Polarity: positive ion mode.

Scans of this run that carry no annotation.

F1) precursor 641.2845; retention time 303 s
641.2843:100 453.1780:58 227.0595:42 227.1249:33 245.0710:19 639.3412:17 283.0822:17 471.1905:13 454.1785:12 638.3735:11 415.1737:8 625.3292:8 371.2027:7 228.1369:6 485.2045:6 301.0941:6 123.1157:5 453.2457:5 264.0746:5 153.1252:5 637.4172:5 329.1463:5

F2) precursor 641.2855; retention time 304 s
641.2839:100 227.1257:50 453.1764:44 227.0591:41 245.0683:36 639.3698:23 639.3414:21 471.1900:21 454.1808:19 209.0513:14 638.3761:13 301.0911:13 397.1520:10 177.1179:9 199.0624:8 97.0999:8 455.1879:8 171.0970:7 225.1088:7 83.0466:7 637.3679:7 638.4386:7

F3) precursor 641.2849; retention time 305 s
641.2864:100 453.1762:41 227.1252:34 227.0581:29 639.3350:22 245.0706:21 639.3860:15 605.3812:15 263.0795:14 471.1961:13 301.0963:11 625.4380:11 639.2845:10 403.1713:9 625.3164:9 135.0771:9 351.1740:8 638.3953:8 189.1114:8 621.3627:7 209.0483:7 363.1563:7

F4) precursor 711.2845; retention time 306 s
711.2800:100 709.4092:23 709.3755:22 709.4593:21 184.0742:12 708.4780:11 708.4176:10 409.2187:9 177.0488:9 691.3702:9 505.3236:8 131.0805:8 449.2187:8 137.0628:7 227.1293:7 245.1271:7 121.0975:6 180.0718:6 303.1936:6 693.4180:6 157.0515:6 173.0759:6

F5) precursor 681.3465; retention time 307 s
681.3453:100 679.4582:77 679.3803:23 678.3990:10 493.2425:9 678.3487:8 227.1224:7 363.2161:6 678.4460:6 191.1452:5 437.2335:5 269.0963:5 209.1088:4 399.1243:4 276.2007:4 125.0932:4 223.0917:4 153.1203:4 184.0736:4 227.1655:4 519.2415:3 582.3431:3

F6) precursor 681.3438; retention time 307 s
679.4609:100 681.3466:60 679.3697:11 679.3376:10 184.0736:9 678.3948:8 678.4320:7 281.1332:6 307.1383:5 227.1236:4 133.0998:4 661.4203:4 337.2590:4 237.1126:4 377.2256:4 397.2219:4 281.1570:3 239.0795:3 335.2183:3 367.2321:3 678.3421:3 479.2794:3

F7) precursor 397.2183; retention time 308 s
397.2219:100 379.2330:13 143.1017:12 333.1493:11 153.1241:11 244.1851:10 247.1719:9 282.2874:9 214.1739:9 242.0376:9 339.6855:9 121.1008:8 341.0854:8 390.2115:8 82.9441:8 348.1391:8 187.1094:7 243.1043:7 295.1711:7 351.7156:7 167.0699:7 127.0714:7

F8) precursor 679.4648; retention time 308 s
679.4594:100 227.1296:12 493.2392:11 677.4451:11 677.3504:11 677.3891:11 453.2521:8 399.2120:7 334.1737:6 647.3984:6 419.2408:6 353.2637:5 676.3643:5 217.0791:5 405.7162:5 125.0942:5 140.0924:5 409.3044:5 273.1880:5 379.2262:5 421.2115:5 659.4163:5

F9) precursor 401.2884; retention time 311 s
401.2840:100 399.2605:12 399.2369:12 399.3174:8 163.0600:6 282.2766:6 314.1589:6 386.2644:6 393.2209:6 137.1068:6 255.2009:6 359.2638:6 282.1087:5 310.0139:5 283.1672:5 343.1867:5 390.1759:5 109.0272:5 315.1426:5 125.0568:5 125.0959:5 203.1744:5

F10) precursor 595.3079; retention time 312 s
595.3068:100 593.3298:30 592.3237:15 593.2761:6 592.4200:5 407.2104:5 227.1291:5 351.2166:4 109.0638:4 581.3306:4 171.0993:4 437.1885:4 423.2024:3 251.1272:3 557.3317:3 415.1887:3 299.1657:3 263.1322:3 292.1825:3 576.3801:3 227.0654:3 575.2789:3

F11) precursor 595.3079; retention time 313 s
595.3083:100 593.3268:22 437.2156:12 421.2136:9 407.2080:6 580.3257:6 592.3166:5 155.1086:5 592.4008:5 107.0820:4 183.1705:4 211.0913:4 111.0787:4 409.2318:4 414.7216:3 125.0943:3 407.1677:3 557.3186:3 135.0803:3 386.2018:3 350.1761:3 443.3000:3

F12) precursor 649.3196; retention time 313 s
649.3172:100 647.3758:15 646.4135:13 227.1242:9 646.3668:8 646.3249:8 373.2267:6 461.2045:6 335.2166:5 349.2033:5 171.0989:5 405.2145:5 463.2748:5 475.2383:5 241.1462:4 465.2368:4 629.3477:4 415.7121:4 624.8166:4 383.2323:4 298.1469:4 333.2154:4

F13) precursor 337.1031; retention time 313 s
337.1064:100 335.2199:62 167.1052:15 144.0947:11 197.1352:11 209.0466:11 203.1792:9 148.0547:9 219.1700:9 197.0131:9 133.0621:8 146.1025:8 183.1138:8 190.0668:8 271.2078:8 272.2008:8 317.1443:8 108.0760:7 227.0530:7 311.1431:7 143.0802:7 151.0600:7

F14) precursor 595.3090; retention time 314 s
595.3111:100 593.3343:23 183.1714:10 593.3894:7 407.1952:6 89.0563:5 592.3752:5 183.0991:5 345.1461:4 473.2386:4 227.1207:4 167.1075:4 275.1638:4 449.2618:4 107.0840:4 195.1339:4 404.1955:4 421.2202:4 362.1713:4 438.2486:4 258.1945:3 266.1183:3

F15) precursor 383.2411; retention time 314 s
383.2400:100 381.2382:19 81.0689:12 354.2207:11 105.0750:11 141.1228:10 215.1579:10 368.3158:10 283.1406:10 193.1206:9 223.1243:9 351.1594:9 135.0751:9 135.1161:9 152.1434:9 189.0432:9 362.6698:9 242.1527:8 268.1492:8 112.0711:8 210.1143:8 231.0595:8

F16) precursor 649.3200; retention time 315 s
649.3214:100 647.4106:18 249.1131:12 185.0434:12 646.3625:9 461.2534:9 475.2263:8 171.1021:8 154.1198:8 461.2057:7 193.1150:6 309.2309:6 462.2164:6 239.1317:6 294.2056:6 293.2113:6 183.0931:6 188.1074:6 421.1966:6 322.1735:6 441.2629:6 224.1427:5

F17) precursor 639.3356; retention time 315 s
639.3380:100 637.3171:22 637.3868:14 221.1189:10 466.2857:10 213.1106:8 437.2133:8 385.2099:7 451.2241:7 623.0652:7 245.0629:6 245.1406:6 290.1991:6 249.1350:6 635.3727:6 622.3897:6 227.1304:6 636.2797:6 137.1193:5 606.4270:5 163.1110:5 443.1788:5

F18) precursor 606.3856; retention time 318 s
426.3183:100 603.3862:29 154.0870:25 427.3441:25 444.3351:18 603.3511:18 604.3926:17 603.3045:17 604.3630:16 142.0836:16 415.2437:9 201.1292:9 307.1904:8 396.3054:8 501.2733:7 227.1300:7 408.3116:7 585.2913:7 401.2242:7 428.3314:7 428.3706:6 587.3770:6

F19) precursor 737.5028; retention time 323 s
737.5040:100 735.4820:26 735.4450:21 735.4010:21 125.0981:10 263.2464:6 551.3264:6 423.2470:6 184.0741:6 261.1826:5 720.4025:5 699.3967:5 719.4719:5 734.4125:5 151.1081:5 216.0500:5 679.4596:5 271.1514:5 386.2709:5 141.0903:5 234.0968:5 341.1820:5

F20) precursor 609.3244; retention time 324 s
609.3267:100 607.3942:9 606.4155:8 437.2129:5 421.2183:5 184.0757:3 605.4166:3 113.0590:2 123.0423:2 171.0973:2 573.7794:2 213.1628:2 590.3333:2 606.3589:2 189.0589:2 291.1931:2 589.3952:2 123.0770:2 155.1026:2 295.1508:2 593.3123:2 387.2348:2

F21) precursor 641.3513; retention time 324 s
227.1290:100 453.2489:84 397.2231:84 415.2308:53 638.3605:51 623.3428:47 209.1196:36 624.3436:33 639.3274:33 398.2299:25 163.1126:22 638.4255:22 455.2487:21 454.2506:20 605.3412:18 189.1172:17 214.0987:15 621.3845:15 639.4716:15 171.1027:15 408.1352:15 89.0561:14

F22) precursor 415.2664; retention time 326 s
415.2643:100 381.3150:3 133.0614:3 413.7494:3 180.1225:3 185.1321:3 397.7649:3 355.2084:2 81.0745:2 167.9607:2 213.1897:2 89.0564:2 127.1098:2 326.9621:2 379.9744:2 123.0803:2 150.0929:2 235.1209:2 240.2760:2 244.2284:2 271.1322:2 376.1899:2

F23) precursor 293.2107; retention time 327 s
293.2119:100 151.1109:35 95.0443:11 223.1288:10 291.1586:10 155.0364:7 253.1474:7 154.9695:7 215.1823:7 85.0292:7 291.1910:7 150.0617:6 99.0786:6 193.0541:5 223.0966:5 81.0678:5 96.0491:5 119.0838:5 107.0505:4 251.0973:4 93.0682:4 98.9681:4

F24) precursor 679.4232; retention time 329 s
679.4251:100 677.3694:15 677.4013:14 184.0724:10 676.3385:7 676.4192:6 677.4830:6 197.1214:4 121.1030:4 271.1465:4 201.1668:3 207.1387:3 393.1338:3 123.0786:3 328.2072:3 181.1602:3 337.2014:3 565.8480:3 538.2425:3 641.4243:3 205.1131:3 461.2805:3

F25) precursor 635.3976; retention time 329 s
635.3987:100 633.3344:7 271.1344:6 633.3782:5 632.3292:5 633.4124:4 177.1315:4 199.1643:4 617.3306:3 318.1248:3 417.2188:3 176.1422:3 177.1101:3 411.2944:3 447.2369:3 293.2176:3 312.1904:3 263.1537:3 625.3552:3 211.0939:3 304.1304:3 135.0815:3

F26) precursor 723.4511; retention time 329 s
723.4517:100 721.4151:14 400.2368:12 721.3582:11 721.4755:11 721.5102:9 245.1381:9 719.5008:9 227.1229:8 79.0527:7 585.3284:7 275.0776:6 437.2699:6 251.1396:5 455.3214:5 533.2315:5 707.4211:5 719.4382:5 720.4153:5 720.4626:5 285.1054:5 136.0359:5

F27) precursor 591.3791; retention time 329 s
589.3661:100 589.2887:93 589.3337:87 410.3275:84 589.3925:79 275.1284:63 155.1075:53 249.1431:53 138.0890:52 381.2310:42 401.2220:42 588.3713:41 227.0395:40 365.1794:40 575.2866:39 135.0785:36 574.3233:32 107.0829:30 377.1822:30 201.1115:27 265.1365:27 430.1823:27

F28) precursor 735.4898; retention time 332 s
735.4827:100 733.4532:53 733.3968:41 543.3358:16 421.2596:15 309.1747:15 623.3538:15 403.2780:13 414.1999:13 435.1884:12 719.4797:12 567.2990:12 732.4444:12 227.1248:12 245.0758:12 349.9929:11 239.0888:11 473.2803:11 99.0759:11 299.1308:11 349.1554:11 540.3526:10

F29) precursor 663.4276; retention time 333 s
663.4263:100 421.2175:25 661.4341:20 661.3140:17 661.3524:17 227.1282:16 661.4025:15 221.1175:15 209.1530:15 438.2691:14 625.3721:14 227.1601:13 660.3701:13 382.1252:13 643.4012:13 469.3380:12 171.1082:12 644.4263:11 491.2352:11 625.3185:11 465.2707:11 355.1860:10

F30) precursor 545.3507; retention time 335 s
545.3491:100 543.3320:40 515.3555:15 191.1058:12 511.3448:12 187.1133:12 377.2199:12 139.0706:11 303.1856:11 263.1374:11 169.1290:11 189.0921:11 391.2418:11 543.2790:11 265.1261:10 335.2074:10 347.1825:10 180.0675:10 170.0790:10 217.1586:10 355.1851:10 488.3243:10

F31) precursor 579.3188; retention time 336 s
579.3115:100 577.3287:77 576.3562:52 275.1242:43 123.1149:25 199.0496:25 313.2220:23 223.0899:22 576.3177:22 267.1535:20 169.0982:19 233.1063:18 563.3544:18 540.3523:17 415.2699:16 164.1048:16 408.2029:16 264.1671:15 421.2083:15 141.0818:15 368.2294:15 195.0999:15

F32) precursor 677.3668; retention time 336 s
677.3716:100 675.3831:49 515.3212:20 184.0766:19 491.3138:17 227.1171:17 675.4415:16 674.3509:16 657.4427:16 149.0923:14 333.2013:13 674.4100:13 657.3965:12 656.4359:12 639.4211:11 675.3157:11 133.0987:11 674.4623:11 596.4202:10 395.2865:10 469.3318:10 189.1198:10

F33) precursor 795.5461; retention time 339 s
795.5473:100 793.4436:27 793.5275:17 791.4448:12 792.4551:11 467.2034:8 395.2482:7 537.3525:7 792.5200:7 451.2166:6 337.1609:6 569.3422:5 227.1277:5 449.1783:5 313.2887:5 585.7822:5 793.3064:5 495.2518:5 791.9567:5 365.2016:4 450.2273:4 509.2003:4

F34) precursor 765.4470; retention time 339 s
765.4417:100 763.4248:55 763.5044:18 762.4978:16 761.4579:15 177.1162:14 353.2339:13 762.4011:12 503.2700:12 391.2401:12 436.2760:10 416.2312:10 593.3261:9 275.2003:9 287.2344:8 242.9565:8 371.2281:7 227.1329:7 286.1041:7 288.1062:7 291.1253:7 311.1987:7

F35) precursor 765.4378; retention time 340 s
765.4409:100 763.4178:30 761.4141:10 437.2136:7 762.4460:6 763.5059:6 153.0887:6 447.2315:6 227.1325:5 763.5656:5 719.3796:5 241.1075:5 407.3391:5 265.1591:5 709.4651:5 135.0824:4 237.1297:4 428.2237:4 716.0857:4 143.0998:4 222.0841:4 265.1286:4

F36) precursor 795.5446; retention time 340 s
795.5474:100 793.4479:25 793.5206:12 792.4606:10 747.3787:8 775.4070:7 341.1960:7 209.0580:6 111.0421:6 791.4786:6 419.1953:6 167.0741:6 293.2089:6 644.4453:6 347.1797:5 412.2304:5 791.4253:5 485.2581:5 739.4940:5 211.0878:5 281.2481:5 445.2162:5

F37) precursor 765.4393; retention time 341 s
765.4398:100 763.4274:35 577.3342:12 762.4860:9 761.4758:9 763.5228:9 762.4419:8 423.1937:7 762.3873:7 415.2384:7 635.3887:7 692.4462:6 127.1151:6 596.2752:6 281.1585:6 317.2186:6 359.0714:6 361.1766:6 609.3270:6 605.8354:6 353.2186:5 447.2196:5

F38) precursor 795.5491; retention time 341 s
795.5450:100 793.4556:24 184.0714:20 183.0920:15 791.5216:11 227.1279:9 321.2000:8 607.2957:8 759.4877:7 367.2466:7 349.1848:7 537.3863:7 243.1473:7 639.3082:7 792.4396:7 153.0271:7 442.2841:7 498.2497:7 203.1033:6 471.2080:6 133.0856:6 211.1461:6

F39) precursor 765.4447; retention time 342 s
765.4433:100 763.3868:23 763.4443:20 227.1270:17 763.5025:11 577.3342:10 761.4261:8 762.4400:7 462.7845:7 749.4485:7 313.1638:7 525.2878:7 177.1225:7 351.2148:7 450.2783:6 709.4489:6 308.1777:6 583.3384:6 440.2930:6 762.5170:6 81.0669:6 229.1348:6

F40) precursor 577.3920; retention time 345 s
577.3911:100 259.0815:16 575.2805:5 277.0922:4 283.2643:4 575.3284:3 575.3588:3 241.0744:2 133.0470:2 260.0821:1 157.1276:1 574.3287:1 127.0364:1 574.3944:1 181.0772:1 540.3550:1 115.0373:1 247.2439:1 265.2531:1 97.1034:1 309.1716:1 327.1682:1

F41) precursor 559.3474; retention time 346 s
259.0811:100 241.0693:44 145.0458:13 260.0833:10 97.0266:9 541.3364:7 127.0363:6 85.0252:5 115.0373:5 181.0475:4 242.0774:4 199.0588:3 391.2836:3 265.2566:2 523.3324:2

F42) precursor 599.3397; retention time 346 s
599.3401:100 485.3066:19 555.3521:15 299.0720:5 486.3193:4 317.0831:4 556.3547:4 597.3306:3 255.0832:3 323.2504:3 89.0570:3 273.0919:3 436.3101:2 83.0819:2 596.3615:2 321.2060:2 259.0760:2 597.3975:1 517.3692:1 596.3251:1 111.0780:1 133.0885:1

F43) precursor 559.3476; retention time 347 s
259.0808:100 241.0699:60 260.0844:17 97.0262:15 145.0493:14 85.0257:9 127.0373:8 115.0380:8 541.3390:7 242.0702:7 181.0500:5 199.0580:4 542.3467:3 99.0433:3 261.0840:3 557.3734:2 557.3076:2 265.2554:2

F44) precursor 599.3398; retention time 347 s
599.3407:100 485.3068:13 555.3525:12 486.3125:6 317.0849:4 255.0830:3 299.0717:3 93.0685:3 273.1078:2 203.0519:2 259.0753:2 556.3555:2 323.2485:2 597.3359:2 502.2819:2 501.2731:2 583.3599:2 278.0998:2 185.0462:1 339.2176:1 391.2937:1 596.3741:1

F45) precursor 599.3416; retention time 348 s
599.3405:100 485.3033:10 555.3484:10 299.0709:4 597.3286:4 486.3141:3 517.3636:3 556.3590:3 596.3510:3 597.3672:2 273.0962:2 213.1878:2 583.4119:2 451.2931:2 597.2923:2 289.1774:2 355.2927:2 247.0866:2 580.3805:2 311.2034:1 324.2721:1 323.2528:1

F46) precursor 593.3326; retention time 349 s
593.3281:100 591.3521:26 517.3666:20 259.0807:16 391.2145:14 591.3024:13 590.3596:13 591.4027:13 275.1275:12 508.3355:12 590.4025:12 183.0925:11 245.0678:11 177.1220:11 589.4225:11 286.1810:10 225.1422:10 267.1607:10 121.1017:9 114.0519:9 150.0767:9 273.1589:9

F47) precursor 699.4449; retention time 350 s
699.4423:100 697.4208:18 696.4172:11 605.4229:8 101.0574:8 695.4490:8 117.0857:6 697.3550:5 571.3941:5 367.2149:5 365.2328:5 247.2073:4 634.2887:4 207.1215:4 381.1252:4 435.3343:4 249.1007:4 193.0737:4 339.1938:4 381.0682:4 401.2231:4 423.2404:4

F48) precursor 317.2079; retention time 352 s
317.2095:100 315.1876:10 229.1560:7 159.1259:7 185.0411:7 97.1045:6 315.2134:6 95.0846:6 81.0661:5 95.0363:5 250.1808:5 272.2317:5 131.0892:5 155.1010:4 94.0666:4 163.1423:4 171.0791:4 183.0973:4 213.1674:4 85.0951:4 296.1560:4 151.0327:4

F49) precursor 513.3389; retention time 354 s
513.3392:100 511.3568:6 511.3276:6 203.0545:3 219.1453:2 510.2900:2 90.0574:2 107.0587:2 197.1341:2 204.0636:2 81.0659:2 238.1550:2 384.2664:2 410.9950:2 158.0711:1 160.1043:1 202.1293:1 405.7436:1 143.0543:1 153.1297:1 412.3506:1 425.3079:1

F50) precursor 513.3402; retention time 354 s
513.3411:100 511.3392:10 511.3108:9 323.2613:7 510.3077:6 307.2687:5 351.2824:5 297.2341:5 327.1927:4 123.0451:4 377.1512:4 329.2307:4 141.0924:4 189.1144:4 227.1263:4 356.1796:4 511.2605:4 136.1077:4 245.0621:4 368.2515:4 494.3971:4 195.0626:4

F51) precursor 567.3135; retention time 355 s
567.3132:100 565.2976:48 565.3434:26 211.0924:15 564.3546:14 565.2479:10 105.0664:10 407.2193:8 564.3162:8 437.2213:8 148.0359:7 221.0901:7 535.3141:7 563.9725:7 99.0447:7 291.0221:7 307.2749:7 147.0744:6 347.2185:6 437.2579:6 340.4229:6 227.1323:6

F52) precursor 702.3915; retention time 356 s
702.3880:100 700.4105:34 699.9073:21 699.4058:16 105.0671:16 699.3869:13 133.0849:12 700.4644:11 175.0695:8 298.1653:7 700.3400:7 459.5427:7 251.1457:7 699.4704:7 683.3846:7 367.2294:6 376.2193:6 464.2636:6 348.1878:6 311.1753:6 543.3190:5 687.4574:5

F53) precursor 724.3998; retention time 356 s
724.4037:100 721.4014:32 722.4506:25 721.4698:21 721.9212:21 722.4178:21 184.0748:14 705.4297:14 105.0660:10 307.2654:10 710.3698:10 133.0886:10 227.1270:10 385.1789:10 415.2312:9 268.1843:9 177.1124:8 413.2135:8 273.1574:8 384.6993:8 170.1282:8 209.1818:8

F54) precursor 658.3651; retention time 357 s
658.3604:100 656.3871:23 105.0672:22 655.8808:18 655.3569:17 655.4182:9 133.0863:9 177.1208:7 89.0572:7 637.4375:6 221.1366:6 451.3173:6 595.8359:5 265.1618:5 647.3796:4 199.1240:4 637.4010:4 328.1776:4 95.0853:4 455.2811:4 337.2140:4 229.1417:3

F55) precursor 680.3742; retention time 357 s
680.3696:100 678.3934:42 677.3835:31 677.8947:27 105.0688:23 669.3791:13 89.0568:11 275.1973:11 677.4565:11 269.1538:10 595.3168:10 669.8839:10 333.1828:9 243.1488:9 441.2813:9 95.0819:8 147.1137:8 537.3079:8 659.4579:8 529.3115:8 374.2070:7 177.1139:7

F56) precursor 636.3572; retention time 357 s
633.3424:100 105.0671:95 634.3600:46 633.4014:37 633.8446:34 221.1363:23 573.3260:22 89.0549:20 189.0435:20 209.1296:19 199.1263:18 633.4827:18 184.0736:17 435.2364:17 191.1081:17 634.4578:17 193.1001:16 571.2188:16 139.0713:16 166.0918:16 295.2045:16 634.8451:16

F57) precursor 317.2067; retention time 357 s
317.2063:100 149.0572:11 291.0869:9 231.0124:9 231.1059:9 303.0616:9 239.2389:7 159.1133:6 241.1560:6 267.1204:6 135.1154:6 95.0869:5 153.0892:5 198.0670:5 219.1434:5 297.2668:5 288.1761:5 214.9942:4 297.1898:4 315.1555:4 246.2263:4

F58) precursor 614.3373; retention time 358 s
614.3345:100 105.0686:39 611.3848:12 612.3695:10 611.8372:10 611.3243:8 459.2802:8 106.0712:7 551.3207:6 155.0973:6 221.1295:5 612.4299:5 177.1095:4 603.8399:4 199.1195:3 344.2570:3 225.1245:3 309.1887:3 453.2523:3 317.2216:3 595.3366:3 271.0779:3

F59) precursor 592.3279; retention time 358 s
592.3221:100 105.0680:31 589.3131:18 590.3441:13 589.8320:10 589.3964:9 590.4046:8 265.1718:7 589.4456:6 199.1184:6 444.4054:6 221.1394:6 295.2007:5 106.0679:5 330.1791:5 205.1236:5 243.0314:5 529.3029:4 97.0631:4 184.0797:4 209.0149:4 233.0680:4

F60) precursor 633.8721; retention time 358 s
631.4066:100 133.0802:85 105.0680:76 632.3613:74 89.0542:69 599.3217:66 106.0695:61 630.4093:56 631.5009:55 125.0957:53 221.1373:48 175.0719:47 443.2792:47 613.3516:47 149.0942:45 193.1256:45 613.4033:44 244.0329:43 288.0089:43 191.1065:42 223.0588:41 433.2958:41

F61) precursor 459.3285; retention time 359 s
459.3312:100 457.3128:18 415.3608:14 439.3612:7 457.3633:7 141.0882:6 433.1963:5 415.1809:5 457.7333:5 299.1434:5 271.1562:4 147.1110:4 183.1228:4 397.1636:4 308.2559:4 379.1577:4 415.2118:4 301.1774:4 381.1592:4 188.1136:4 136.0746:4 205.1367:4

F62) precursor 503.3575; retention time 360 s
503.3576:100 501.3355:43 397.1742:28 379.1714:15 433.1940:13 501.7560:13 222.9784:12 500.3616:12 254.1383:11 245.1221:11 381.0839:11 500.2402:11 501.2780:11 105.0685:10 227.1390:10 205.1989:10 269.2348:9 415.1859:9 456.2143:9 217.1946:9 501.3848:9 124.0838:9

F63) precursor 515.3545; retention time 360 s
215.0916:100 515.3549:92 513.3484:80 512.8258:40 512.3297:39 245.1381:31 127.0374:21 133.0831:19 155.0674:13 109.0268:13 498.3063:13 353.2047:12 455.3268:11 99.1140:11 311.2391:10 135.0787:10 495.3707:10 175.1059:10 201.0765:10 329.1959:10 498.3716:10 135.0480:9
